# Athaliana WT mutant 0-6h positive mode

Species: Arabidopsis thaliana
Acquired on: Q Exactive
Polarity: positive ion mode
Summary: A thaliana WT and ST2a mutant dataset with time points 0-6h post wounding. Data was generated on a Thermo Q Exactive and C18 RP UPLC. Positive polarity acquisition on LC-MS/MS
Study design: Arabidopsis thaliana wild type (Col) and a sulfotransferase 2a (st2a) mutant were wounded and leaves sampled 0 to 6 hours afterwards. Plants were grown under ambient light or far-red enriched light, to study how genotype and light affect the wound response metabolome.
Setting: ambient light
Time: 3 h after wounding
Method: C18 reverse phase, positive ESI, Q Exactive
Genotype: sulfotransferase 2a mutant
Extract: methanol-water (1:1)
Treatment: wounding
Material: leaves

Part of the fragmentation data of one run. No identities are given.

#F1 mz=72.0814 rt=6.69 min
53.039 14
55.055 424
57.058 163
72.081 999

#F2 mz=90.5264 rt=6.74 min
56.966 999
59.997 31
61.958 40
70.013 68
79.019 111

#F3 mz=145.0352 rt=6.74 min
60.987 214
62.930 46
75.027 39
78.998 167
97.008 161
99.004 32
104.009 40
121.966 49
122.020 999

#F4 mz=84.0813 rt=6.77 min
53.003 538
56.050 999
75.080 143

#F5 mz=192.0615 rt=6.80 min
64.928 30
68.983 173
82.014 114
86.993 279
99.004 48
100.025 462
105.004 340
105.070 40
110.009 82
118.035 111
123.014 46
123.965 63
128.020 999
133.065 35
146.030 153
151.035 78

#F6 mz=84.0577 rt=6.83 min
53.003 40
55.003 31
56.050 302
84.056 999

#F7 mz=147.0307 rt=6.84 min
55.055 46
56.058 59
60.987 121
61.011 33
64.928 72
78.998 115
91.055 45
97.008 173
99.004 33
122.020 48
123.965 71
124.015 999
142.026 82
147.031 46

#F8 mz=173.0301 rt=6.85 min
60.987 99
78.998 93
80.993 106
90.904 64
97.008 112
99.004 490
104.009 63
122.020 999
132.004 195
149.941 39
150.014 912
173.030 31

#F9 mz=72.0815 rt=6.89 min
55.055 460
57.058 162
72.081 999

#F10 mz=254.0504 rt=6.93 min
56.966 37
58.999 248
77.009 201
84.960 102
95.020 43
101.009 60
103.024 40
119.019 332
127.024 60
137.030 78
145.035 946
163.045 999
168.051 41
186.061 65
197.964 44
213.024 31
231.035 623
249.046 60
254.051 34

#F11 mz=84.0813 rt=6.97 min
53.003 119
55.987 78
56.050 999
57.013 75
84.081 219

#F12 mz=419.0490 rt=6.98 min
56.966 999
71.086 41
98.976 440
116.986 443
134.997 257
143.002 209
149.024 74
161.012 525
179.023 181
203.023 476
217.024 39
221.033 124
226.039 33
229.002 91
247.013 342
270.029 34

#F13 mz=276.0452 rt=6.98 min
56.966 53
58.961 146
60.987 151
68.998 209
69.034 325
78.998 161
84.960 82
97.008 244
99.004 227
117.998 49
125.019 105
141.014 51
166.993 274
167.029 999
180.888 70
191.030 124
209.040 84
217.009 50
226.894 61
234.952 48
235.019 680
253.030 79

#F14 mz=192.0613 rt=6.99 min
68.983 138
82.014 123
86.993 267
100.025 362
105.004 318
105.070 31
110.009 87
118.035 91
123.965 73
128.020 999
146.030 163
146.060 75
151.035 82
169.035 31

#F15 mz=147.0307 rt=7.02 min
55.055 38
56.058 58
60.987 110
61.011 36
64.928 62
78.998 136
91.055 47
92.058 31
97.008 231
99.004 36
119.069 74
122.020 38
123.965 81
124.015 999
142.026 117
147.031 58

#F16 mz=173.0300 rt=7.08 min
60.987 64
78.998 81
80.993 71
90.904 53
97.008 161
99.004 510
104.009 39
122.020 999
132.004 183
149.940 37
150.014 886
173.030 45

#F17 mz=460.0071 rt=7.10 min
56.965 208
98.976 999
116.986 372
134.997 91
158.996 125
177.007 92
228.037 53
244.031 47
262.042 144
332.962 176

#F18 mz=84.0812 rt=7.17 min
56.050 999
67.030 67
84.081 93

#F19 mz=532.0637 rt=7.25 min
56.965 999
84.960 118
88.937 115
97.968 42
98.976 288
102.953 88
116.986 108
118.948 132
119.919 42
120.963 50
212.096 48
224.041 65
231.072 45
240.073 71
242.052 123
258.083 652
276.094 138
300.094 111
308.066 46
316.089 830
334.099 235
452.117 69

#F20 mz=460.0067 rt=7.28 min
56.965 226
98.976 999
116.986 454
134.997 105
158.997 133
174.974 31
177.007 81
192.984 31
228.036 61
244.031 55
253.005 33
262.042 173
314.951 33
332.962 245

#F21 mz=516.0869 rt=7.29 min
77.009 78
131.019 96
170.103 93
176.092 87
180.087 209
194.103 326
196.118 474
198.134 73
216.145 135
240.103 226
242.106 641
256.080 122
260.116 813
274.078 162
274.091 440
276.111 166
292.089 999
300.111 548
312.111 215
316.088 136
318.122 255
436.144 340

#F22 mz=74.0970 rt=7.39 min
56.050 173
57.034 64
57.071 29
74.097 999

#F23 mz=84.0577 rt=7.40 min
52.940 16
53.003 14
56.050 300
84.056 999

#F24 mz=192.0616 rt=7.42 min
68.983 197
82.014 116
86.993 316
100.025 368
105.004 330
110.009 105
118.035 94
123.965 50
128.019 999
146.030 160
151.036 59
169.035 44

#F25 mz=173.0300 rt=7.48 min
60.987 109
78.998 104
80.993 123
90.904 47
97.008 78
99.004 453
104.009 65
122.020 999
132.004 182
150.014 835

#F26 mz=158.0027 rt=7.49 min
56.965 56
60.987 60
63.003 45
70.066 67
78.998 310
97.008 999
106.992 286
112.076 49
125.003 891
148.019 43

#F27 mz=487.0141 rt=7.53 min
56.965 142
97.938 76
98.976 380
103.055 37
116.986 187
130.065 999
134.997 35
158.997 39
213.034 30
231.044 43
305.026 33
332.962 64
342.973 132

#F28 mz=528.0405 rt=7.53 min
56.965 172
97.938 91
98.976 418
116.986 182
130.065 999
134.996 39
158.996 39
213.034 36
219.018 34
231.044 43
289.049 44
305.026 49
316.985 38
324.962 34
332.962 87
342.973 233

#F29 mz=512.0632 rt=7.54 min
101.009 98
116.986 63
119.019 127
130.065 999
134.996 52
143.019 120
158.996 106
161.030 66
188.056 36
221.051 43
230.066 44
301.007 41
316.985 59

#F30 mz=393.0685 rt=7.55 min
130.065 999
222.016 117
267.038 62
291.038 191
303.038 45
309.049 30
317.053 166
329.053 38
345.048 123
375.059 30

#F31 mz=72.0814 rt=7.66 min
53.039 14
55.055 419
57.058 144
72.081 999

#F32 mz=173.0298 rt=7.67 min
60.987 78
78.998 83
80.993 78
97.008 123
99.004 487
104.009 39
122.019 999
129.057 109
132.004 169
150.014 809
161.047 41
173.030 315

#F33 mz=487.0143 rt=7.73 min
56.965 108
97.938 48
98.976 309
103.055 34
116.986 133
130.065 999
134.997 35
158.997 33
219.018 30
231.044 36
244.097 65
262.107 79
305.027 42
308.112 44
332.962 59
342.973 109
360.983 30

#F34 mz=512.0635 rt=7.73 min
56.965 40
98.976 85
101.009 88
110.976 38
116.986 82
119.019 114
128.986 46
130.065 999
134.996 94
143.019 93
155.019 37
158.996 78
161.030 88
188.056 43
206.066 32
219.018 61
221.051 36
221.984 40
237.028 64
301.008 37
316.985 69
391.081 32

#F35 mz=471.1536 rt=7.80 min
56.966 427
98.976 999
110.976 67
116.986 521
128.986 79
134.997 119
147.044 42
158.997 92
177.007 62
203.973 59
219.018 51
237.028 53
263.095 172
281.033 106
281.106 73
299.044 65
305.106 225
323.117 579
341.127 58
346.133 52
365.127 118
425.148 385

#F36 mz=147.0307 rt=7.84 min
55.055 34
56.058 51
60.987 97
64.928 113
78.998 103
91.055 51
97.008 182
99.004 31
119.086 40
122.019 47
123.965 117
124.015 999
142.026 110
147.031 82

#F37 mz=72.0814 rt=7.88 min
55.055 434
57.058 163
72.081 999

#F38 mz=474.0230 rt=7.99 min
56.965 269
98.976 999
116.986 446
128.986 30
134.997 114
158.997 133
174.974 31
177.007 78
242.052 64
253.005 38
258.047 75
276.057 256
332.962 236

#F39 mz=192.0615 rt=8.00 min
68.983 199
82.014 134
86.993 279
100.025 421
105.004 259
110.009 114
118.035 93
123.014 38
123.964 60
128.019 999
146.030 147
151.035 82
169.035 31

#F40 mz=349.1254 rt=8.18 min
51.936 69
97.064 74
105.034 119
133.028 671
150.031 73
151.039 125
157.011 367
158.891 68
161.023 288
165.981 79
165.986 69
193.050 511
215.031 353
217.850 175
218.006 68
236.017 701
251.040 648
254.027 175
269.050 75
277.056 217
305.050 133
349.125 999

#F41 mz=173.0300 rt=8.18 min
60.987 112
78.998 79
80.993 118
90.904 37
97.008 77
99.004 485
104.009 84
122.019 999
132.004 193
145.035 30
150.014 861
173.030 42

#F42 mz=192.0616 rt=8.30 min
56.966 31
60.958 72
68.953 45
68.983 217
69.071 61
82.014 125
86.993 320
100.025 510
105.004 392
110.009 101
118.035 102
123.014 49
123.965 49
128.019 999
140.030 48
146.030 164
151.035 79
169.035 41

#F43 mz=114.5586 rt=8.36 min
55.055 32
62.025 192
67.030 70
71.030 999
72.081 42
79.055 32
80.035 41
100.025 45

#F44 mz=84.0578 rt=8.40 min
56.050 443
84.056 999

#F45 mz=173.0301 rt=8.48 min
60.987 77
78.998 98
80.993 73
90.904 36
97.008 105
99.004 462
104.009 40
122.020 999
132.004 175
145.035 31
150.014 817
173.030 49

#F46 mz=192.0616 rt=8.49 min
68.953 34
68.983 183
82.014 123
86.993 280
100.025 420
105.004 337
110.009 93
118.035 112
123.014 35
123.041 30
128.019 999
146.030 188
146.060 70
151.035 89

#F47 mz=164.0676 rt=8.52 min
82.014 134
100.025 999
118.035 344
123.041 80
136.076 127
141.051 45
164.071 45

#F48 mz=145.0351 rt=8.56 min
60.987 239
62.930 120
78.998 190
97.008 174
104.009 43
121.966 137
122.020 999
145.035 35

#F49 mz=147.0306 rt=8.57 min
56.058 38
60.987 93
64.928 130
78.998 103
97.008 181
122.019 44
123.965 140
124.015 999
142.025 100
147.031 94

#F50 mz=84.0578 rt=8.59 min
52.972 15
56.050 435
71.993 14
84.056 999

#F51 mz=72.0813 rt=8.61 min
55.055 413
57.058 153
72.081 999

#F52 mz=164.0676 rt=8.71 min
62.991 188
71.991 157
76.022 34
77.006 248
82.014 118
100.025 608
105.037 999
118.035 188
123.041 49

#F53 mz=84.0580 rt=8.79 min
56.050 341
67.030 27
77.932 24
80.970 25
84.056 999

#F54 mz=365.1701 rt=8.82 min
67.055 54
94.066 37
96.081 39
122.060 43
137.047 103
151.063 100
152.071 999
166.086 495
183.092 41
194.081 829
199.123 34
201.055 64
210.091 35
211.087 57
212.092 425
213.102 37
227.118 110
240.089 32
241.097 58
255.113 235
283.108 37
301.118 36

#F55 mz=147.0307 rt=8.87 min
56.058 38
60.987 113
64.928 148
78.998 109
97.008 149
122.020 46
123.965 166
124.015 999
142.026 92
147.031 81

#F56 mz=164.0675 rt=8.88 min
82.014 137
100.025 999
105.037 57
118.035 377
123.041 113
141.051 47

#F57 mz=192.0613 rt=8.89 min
68.983 174
82.014 110
86.993 287
100.025 393
105.004 297
110.009 75
118.035 113
123.014 35
123.040 33
123.964 35
128.019 999
146.030 172
151.035 82

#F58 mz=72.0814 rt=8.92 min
55.055 440
57.058 168
72.081 999

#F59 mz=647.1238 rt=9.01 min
176.062 42
189.070 40
192.057 58
205.065 98
220.052 66
221.060 55
234.068 55
237.055 57
247.039 51
248.047 76
249.055 40
250.062 49
262.062 119
263.070 42
265.050 126
290.057 53
291.065 59
294.052 87
308.068 89
337.071 52
340.058 75
351.086 999

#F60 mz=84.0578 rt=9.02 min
56.050 425
70.903 20
70.964 20
84.056 999

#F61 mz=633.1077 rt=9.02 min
149.023 57
164.062 72
165.070 157
192.057 130
193.065 58
220.052 112
221.060 106
248.047 184
249.055 89
251.034 70
266.057 62
267.065 52
276.042 99
277.050 102
280.037 99
294.052 125
305.044 81
309.075 64
326.042 79
337.070 999
355.081 53
365.066 85

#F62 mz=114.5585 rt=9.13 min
62.024 120
67.030 70
69.070 49
71.030 999
80.035 34

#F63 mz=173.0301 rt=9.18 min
60.987 108
78.998 84
80.993 127
90.904 35
97.008 93
99.004 462
104.009 70
122.020 999
132.004 182
145.035 34
150.014 878
173.030 53
